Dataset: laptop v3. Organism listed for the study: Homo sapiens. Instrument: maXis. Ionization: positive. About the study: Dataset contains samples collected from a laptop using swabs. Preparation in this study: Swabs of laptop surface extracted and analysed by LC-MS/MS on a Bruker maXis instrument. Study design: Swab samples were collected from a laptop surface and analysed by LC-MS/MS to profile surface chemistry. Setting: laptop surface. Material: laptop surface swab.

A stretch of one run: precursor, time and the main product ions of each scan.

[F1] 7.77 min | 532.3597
531.3658 2
531.6542 1
531.8686 1
532.3604 100

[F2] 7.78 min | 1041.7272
126.9902 1
226.9518 1
275.1502 1
359.2215 1
361.2090 1
533.3759 1
545.3642 1
577.3884 1
865.0402 1
1037.6410 1
1037.6782 1
1037.7260 1
1039.6864 1
1039.7382 1
1041.7285 100

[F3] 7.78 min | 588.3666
333.1658 4
532.8506 5
553.3819 100
553.8813 48
554.3752 61
554.8735 25
555.3722 9
555.8788 5

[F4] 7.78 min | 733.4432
214.1709 3
305.1228 3
365.1298 3
433.2912 3
491.3679 3
532.3531 5
532.8704 4
545.3840 3
577.3944 4
663.4792 5
664.4821 5
708.8110 3
729.4854 4
730.4693 7
730.9706 5
731.4803 12
731.5234 8
733.4423 100

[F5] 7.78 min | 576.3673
114.8841 17
144.0820 18
257.1473 24
295.1587 18
317.1748 70
319.1394 30
319.1801 21
319.2212 17
321.1641 16
333.1802 18
412.5040 17
507.4511 16
510.3488 39
510.8397 36
532.3569 18
573.4114 100
574.4477 41
574.7183 19

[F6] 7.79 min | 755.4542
184.0728 9
323.1545 13
365.1374 10
393.3391 10
430.9104 9
532.3528 12
689.5075 9
717.9777 9
722.4571 34
723.4625 9
731.7950 12
751.4865 22
751.9824 16
752.4830 21
752.9914 22
753.4863 9
753.5773 9
755.4579 100

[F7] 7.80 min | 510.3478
467.3448 1
510.3481 100

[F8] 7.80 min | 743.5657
742.4819 1
742.9814 1
743.5674 100
743.9952 1
744.0097 1

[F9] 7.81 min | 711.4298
91.0585 2
209.1065 2
321.2352 4
325.1931 3
408.2595 3
646.4203 3
677.4676 3
687.1595 2
690.7241 2
707.3314 2
707.4513 3
707.5062 4
707.9539 4
708.4738 6
708.5419 3
709.3771 3
709.4739 10
711.4321 100

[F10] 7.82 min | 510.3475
467.3498 2
468.3540 2
510.3479 100

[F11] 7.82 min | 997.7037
226.9547 1
233.1165 2
272.0968 1
308.1808 1
311.1971 1
489.3611 1
531.3706 1
533.3852 3
534.3819 1
605.4609 1
661.4500 1
698.4663 1
715.4758 1
718.0117 1
994.6594 1
995.6207 1
995.7264 2
997.7037 100

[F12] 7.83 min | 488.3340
233.1155 25
234.1184 3
488.3347 100

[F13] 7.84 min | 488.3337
233.1153 20
234.1210 4
485.3452 1
488.3331 100

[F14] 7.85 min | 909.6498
906.6089 1
907.6168 1
909.6501 100

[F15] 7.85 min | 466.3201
119.0865 1
153.1323 1
197.9803 1
206.9238 1
262.9836 1
273.9231 1
319.3842 1
343.8764 1
363.8446 1
378.3150 1
401.2639 1
405.3434 1
423.3493 1
435.4302 1
463.3329 1
463.3631 1
464.5604 1
466.3199 100

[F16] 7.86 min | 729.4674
149.0555 4
261.1057 4
267.1595 6
365.1314 6
489.3433 5
491.3747 3
599.4203 5
599.4559 5
608.9869 3
692.4298 4
706.3578 4
725.4763 8
725.5617 5
725.9307 3
726.4844 11
726.5688 4
727.4870 16
729.4691 100

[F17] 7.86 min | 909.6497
233.1138 1
905.6124 1
906.6292 1
907.6201 1
909.6490 100

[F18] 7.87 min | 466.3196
123.0751 1
135.1136 1
148.1078 1
148.8225 2
159.1172 2
171.1008 1
196.8107 1
210.1081 1
239.7679 2
251.0842 2
278.0159 1
318.2376 2
332.0371 2
349.1881 1
419.2318 1
447.2812 1
464.3077 1
466.3189 100

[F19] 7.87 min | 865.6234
477.3464 1
861.5500 1
862.5663 1
863.5927 1
865.6248 100

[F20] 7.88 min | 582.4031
214.1597 1
233.1125 2
295.1441 1
321.2330 1
380.2552 1
445.2817 1
477.1592 1
496.3358 1
504.7144 1
516.3753 1
518.9247 1
523.3641 1
552.9055 1
574.9559 1
575.0071 1
579.4331 1
580.4150 1
582.4040 100

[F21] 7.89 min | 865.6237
861.5704 1
863.6133 1
865.6234 100

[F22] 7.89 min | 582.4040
233.1158 1
579.4229 1
580.3988 1
580.4267 1
582.4033 100

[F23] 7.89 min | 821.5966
477.3534 1
529.2988 1
629.4211 1
685.4604 1
817.5473 1
818.5817 1
819.4331 1
819.5616 1
819.6116 1
821.5982 100

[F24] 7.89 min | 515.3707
115.0292 10
195.0988 11
201.7677 9
204.1387 10
233.1171 58
234.1185 20
235.1303 20
261.1467 100
262.1495 33
291.1336 9
329.2421 10
368.4102 12
423.3374 10
472.3759 9
487.7720 9
512.3774 9
513.3660 15
515.3663 19

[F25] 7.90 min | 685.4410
180.1036 3
226.9550 5
333.1877 3
349.1843 3
387.2039 3
401.2310 4
403.2021 4
433.2242 3
465.3492 3
617.4525 3
619.4548 4
649.9583 3
680.3874 3
681.4681 4
682.9572 4
683.4597 11
683.6023 6
685.4442 100

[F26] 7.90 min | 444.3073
133.0551 8
160.0088 10
183.8211 8
191.1031 8
209.1263 7
259.1284 8
261.1138 8
275.2806 8
311.2563 9
311.2949 8
312.2991 10
377.2946 10
379.3202 12
380.7942 8
383.7606 9
404.9871 8
411.4310 8
444.3059 100

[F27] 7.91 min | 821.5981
819.5406 1
819.5580 1
819.5796 1
821.5983 100

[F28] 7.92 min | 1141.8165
191.0963 1
196.1446 1
226.9557 1
227.9527 1
293.9020 1
360.1788 1
387.2432 1
493.3478 1
517.3878 1
590.4359 1
605.3614 1
661.4873 1
718.2721 1
1099.1949 1
1128.5468 1
1138.9755 1
1139.7527 1
1141.8195 100

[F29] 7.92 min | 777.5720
261.1601 1
525.3077 1
533.3570 1
755.4938 1
774.4979 1
774.5458 1
775.5371 2
777.5720 100

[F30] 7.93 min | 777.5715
775.5403 1
777.5720 100

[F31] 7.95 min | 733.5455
239.1125 1
305.1650 1
731.4565 1
731.5317 1
733.5449 100

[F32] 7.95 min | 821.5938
283.0949 3
323.1535 3
337.1071 4
525.3356 3
533.4012 3
577.3375 3
583.3898 4
640.4290 3
757.5204 3
787.0263 8
802.4869 4
817.5455 7
817.5602 7
818.5650 17
818.6397 5
819.5027 5
819.5529 16
821.5963 100

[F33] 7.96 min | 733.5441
449.2193 1
713.7892 1
730.4870 1
731.4519 1
731.5011 1
731.5317 1
733.5442 100

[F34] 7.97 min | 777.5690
259.0992 2
267.1160 3
267.1580 3
391.2086 3
482.3805 2
505.3455 3
525.2574 2
525.3394 2
561.4092 3
595.8871 2
605.5023 2
694.4745 2
744.0185 3
751.9419 2
773.5256 2
774.5319 4
775.5355 9
777.5693 100

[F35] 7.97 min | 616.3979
333.1707 4
582.4035 100
582.9023 63
583.4065 33
583.9056 10
584.4094 3
613.4284 3

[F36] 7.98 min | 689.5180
275.1550 1
335.1826 1
347.1802 1
361.2392 1
419.2310 1
656.4506 1
687.4756 2
689.5178 100

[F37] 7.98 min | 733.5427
217.0850 1
293.1861 1
305.1347 1
402.2503 2
419.1961 1
477.3438 2
533.3981 2
534.3875 1
664.4506 1
665.4912 1
669.4111 1
715.4783 1
729.5269 2
730.4280 2
731.4846 3
731.5164 2
732.0050 1
733.5435 100

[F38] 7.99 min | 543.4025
111.0819 13
171.1005 14
174.0942 15
184.8954 12
217.0820 13
225.1239 12
248.0901 12
259.1633 12
261.1458 100
262.1433 32
286.1437 13
301.1761 12
347.2137 12
461.3126 16
509.3791 14
540.2742 12
541.3861 16
543.4005 63

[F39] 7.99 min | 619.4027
261.1523 4
361.1941 5
544.3676 3
582.4037 100
582.9054 98
582.9988 5
583.4037 51
583.9083 21
584.4040 6
616.4175 9
617.4401 24
619.4064 46

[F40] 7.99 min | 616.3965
582.4022 100
582.9050 55
583.4074 23
583.9109 13
613.4097 5

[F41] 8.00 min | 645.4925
347.2197 1
582.4031 1
643.4740 4
645.4922 100

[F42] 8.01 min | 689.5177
189.0965 1
226.9521 1
345.1828 1
361.2341 2
389.2156 2
431.2028 1
433.2178 2
434.2110 1
554.8331 1
654.4380 1
655.4698 2
667.7388 1
668.4345 1
669.0824 1
671.4401 1
687.4855 6
687.9763 1
689.5164 100

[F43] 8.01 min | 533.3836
108.0599 3
129.9880 4
171.1085 3
219.1025 3
249.1087 4
249.1449 3
277.1347 6
278.8020 3
280.7376 3
282.2823 3
308.1140 3
351.0407 3
357.2899 3
384.0916 3
463.3310 3
484.2169 3
531.3613 11
533.3817 100

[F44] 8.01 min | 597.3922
205.0841 5
226.9493 7
229.1486 5
315.1553 7
317.1754 6
345.2007 15
345.2353 6
346.2068 5
489.7721 4
533.3876 6
560.3954 6
560.8940 7
565.3719 6
571.7084 5
594.4048 7
595.4113 6
595.8861 6
597.3918 100

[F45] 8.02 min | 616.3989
317.1668 4
333.1629 5
411.3600 4
551.3920 3
581.4014 6
581.8976 3
582.4061 100
582.9068 49
583.4086 25
583.9052 5
612.9150 4
613.4114 5
614.4136 3
614.4285 4
614.7487 4

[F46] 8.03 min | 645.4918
165.0595 1
192.1960 1
265.9258 1
317.1701 1
347.2164 2
363.2100 2
391.2459 1
465.7777 1
486.3870 1
499.3337 1
525.3469 1
575.3964 1
610.9012 1
623.0461 1
642.4604 2
642.7245 1
643.4616 6
645.4894 100

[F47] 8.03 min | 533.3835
158.9671 2
171.1005 2
223.1246 2
252.1372 3
275.1154 2
277.1220 3
277.9093 3
279.1737 2
289.1755 2
361.2355 2
380.2817 2
407.3549 2
407.8728 2
434.0407 2
449.2771 4
500.4253 2
531.3790 9
533.3793 100

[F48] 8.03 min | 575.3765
109.0916 5
185.1118 6
219.1406 6
317.1725 19
319.1868 9
320.1625 6
336.2090 6
468.8166 7
478.2884 6
505.3698 10
541.0185 6
545.3608 7
565.4682 6
571.9741 5
572.4271 10
573.4122 23
573.5303 7
575.3799 100

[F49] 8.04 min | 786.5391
226.9522 7
279.1504 4
341.2997 4
485.3284 4
501.2769 4
551.3958 4
587.4664 4
687.5278 6
719.5136 7
737.1408 4
750.5111 5
751.0115 7
751.5111 6
783.5507 14
784.4941 4
784.5439 8
784.9902 8
786.5386 100

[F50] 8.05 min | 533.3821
94.9739 2
151.1037 2
173.0827 2
223.1719 2
238.1473 2
241.2473 2
249.1119 4
250.1484 2
267.1093 2
296.2032 2
403.8025 2
405.3103 2
447.9446 2
491.2815 3
530.3776 2
531.3643 7
531.8500 3
533.3809 100

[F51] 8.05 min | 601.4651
137.1035 2
149.0939 2
184.8871 2
208.1177 2
317.1700 2
338.8169 2
345.2031 4
375.0338 2
394.1830 2
533.3853 4
534.3777 3
580.7426 2
597.9072 2
598.3881 3
598.4219 3
598.8957 2
599.4486 40
601.4636 100

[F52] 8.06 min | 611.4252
149.0979 1
283.2781 1
373.2876 1
411.3529 1
503.3728 1
529.6406 1
575.3832 1
575.8937 2
582.4005 3
582.5121 1
608.3655 2
608.7529 4
608.8868 2
609.0424 2
609.0914 5
609.4168 7
609.9103 2
611.4227 100

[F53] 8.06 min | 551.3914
145.1003 15
239.1294 41
287.1533 14
295.1499 34
313.2654 22
345.6514 16
354.2961 16
356.2900 17
417.3396 13
453.2417 16
465.9187 14
475.4090 14
535.3900 15
548.3565 20
548.4011 17
549.3003 14
549.4088 19
551.3903 100

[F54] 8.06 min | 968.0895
124.0495 9
226.9436 9
283.2011 10
358.2632 8
504.3587 10
515.3917 8
533.3712 23
534.3844 8
547.4238 8
886.0257 10
937.6277 8
938.5717 8
964.6727 13
965.1838 10
965.6459 15
965.6666 13
966.0847 8
968.0873 100

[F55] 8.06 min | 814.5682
69.0876 2
225.1206 2
226.9486 3
254.1743 2
365.2521 3
503.3800 3
541.3601 2
561.2906 3
748.4879 2
757.4033 3
778.5017 2
785.4955 4
786.5288 3
797.6173 3
811.5661 4
812.4959 9
812.9987 9
814.5676 100

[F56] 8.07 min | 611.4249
214.1536 1
331.1539 1
333.1756 1
365.1373 1
407.3191 1
608.3912 1
608.6724 1
608.7527 3
608.7934 1
609.0789 3
609.4197 2
609.6772 1
609.7507 1
611.4246 100

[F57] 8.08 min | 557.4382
82.9389 2
245.1113 2
273.1337 2
285.0383 3
296.2653 3
299.1611 4
300.1808 2
301.1751 3
302.1354 3
317.1704 3
335.2692 3
447.9328 3
465.8938 3
532.3587 2
554.3894 3
554.8732 3
555.4149 7
557.4376 100

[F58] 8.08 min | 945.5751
223.0879 5
226.9502 6
309.1828 5
401.9331 6
451.3327 6
514.3233 7
589.4299 7
615.4279 5
737.5272 5
855.9939 9
941.6169 7
941.6360 11
941.6787 9
942.4561 5
942.6356 7
942.9634 6
943.6505 24
945.5774 100

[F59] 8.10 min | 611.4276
610.4125 1
611.4280 100

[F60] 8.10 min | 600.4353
115.1117 43
117.0912 27
173.1569 100
174.1583 28
185.1331 29
214.1592 31
317.1694 27
333.1841 24
345.2009 24
371.2441 29
429.2847 25
445.3066 27
485.3395 24
487.3241 23
488.3366 25
567.3776 21
598.4913 28
600.4393 37

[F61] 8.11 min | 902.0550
210.1028 2
226.9522 4
299.1218 2
362.9356 2
397.2862 2
425.3634 5
498.9087 2
557.3770 2
566.8899 2
573.3706 2
785.5621 2
898.4885 2
898.6184 3
898.9720 2
899.4341 3
899.6033 5
900.0974 2
902.0555 100

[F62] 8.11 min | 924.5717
173.1316 12
469.2922 12
515.9136 14
631.4398 15
807.8772 12
811.1019 13
896.0933 12
920.6460 39
920.8669 14
921.1180 19
921.4039 25
921.5884 25
921.6396 23
922.0113 100
922.1378 18
922.6777 14
923.0090 23
924.5671 100

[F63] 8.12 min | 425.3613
107.0841 5
130.0744 6
131.0856 5
144.0919 4
147.1143 9
149.1139 4
157.1018 7
171.1258 4
175.0273 5
175.1124 5
211.1472 5
215.1388 4
233.1486 4
243.1868 4
369.3128 6
385.1647 4
411.3608 6
425.3605 100

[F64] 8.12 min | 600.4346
115.1109 30
117.0945 25
173.1543 100
185.1370 21
214.1546 29
231.1982 40
233.1705 17
243.1750 26
311.2202 21
345.2043 29
346.1993 17
371.2469 23
387.2758 21
429.2838 17
445.3132 18
485.3394 19
487.3220 22
600.4425 26

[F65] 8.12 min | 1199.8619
158.9633 1
226.9490 1
262.8840 1
265.9623 1
277.0721 1
613.9354 1
681.2563 1
687.4099 1
736.5384 1
903.0738 1
962.4653 1
1108.5707 1
1170.6835 1
1197.0922 1
1197.7644 1
1197.8248 1
1197.8702 1
1199.8611 100

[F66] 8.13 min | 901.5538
179.1152 4
362.9259 9
365.1928 4
377.2180 4
425.3572 4
430.9076 4
477.3401 4
477.3701 4
815.0566 4
897.5692 5
898.0078 4
898.1046 4
898.6104 10
898.6810 8
899.4468 4
899.5895 6
899.6007 14
901.5533 100

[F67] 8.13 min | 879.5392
305.1584 3
451.3557 91
452.3584 36
453.3624 8
469.3667 10
470.3716 6
876.6021 4
877.3885 4
877.5965 7
879.5385 100

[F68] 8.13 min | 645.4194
611.4261 100
611.9282 65
612.4276 25
612.9272 10
643.4521 12

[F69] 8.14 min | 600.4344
115.1131 26
117.0921 31
173.1543 100
174.1587 15
185.1368 20
214.1566 33
231.1941 35
243.1756 13
289.2390 15
317.1723 38
345.2021 24
369.2602 19
371.2403 33
387.2734 13
427.3035 17
429.2787 32
430.2854 15
600.4339 20

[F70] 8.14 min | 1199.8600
216.9299 1
226.9530 1
375.1747 1
589.4012 1
612.4608 1
617.4410 1
655.4456 1
685.4654 1
736.5480 1
787.5953 1
799.9480 1
1040.4446 1
1177.3923 1
1195.7113 1
1195.8204 1
1196.3947 1
1197.8374 1
1199.8599 100

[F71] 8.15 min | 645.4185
611.4243 100
611.9247 82
612.4286 31
612.9313 7
613.4285 4
643.4622 7

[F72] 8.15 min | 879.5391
123.0816 3
265.9567 5
365.1334 3
451.3543 45
452.3584 18
453.3595 7
469.3656 5
810.6114 4
815.5746 3
875.5641 4
876.5817 9
876.6376 8
876.9266 4
877.4169 4
877.5002 4
877.5659 11
877.6154 10
879.5413 100

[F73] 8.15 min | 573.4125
291.1573 3
315.1577 4
317.1721 100
318.1761 23
319.1803 4
571.3887 5
573.4127 28

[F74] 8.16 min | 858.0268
365.1447 2
429.3685 3
441.2978 2
443.2948 2
535.4142 2
545.3521 2
611.4294 2
791.5214 2
804.7750 2
824.0553 2
835.8917 2
853.6127 2
854.6162 3
855.3864 2
855.5635 5
855.8735 3
856.0991 4
858.0262 100
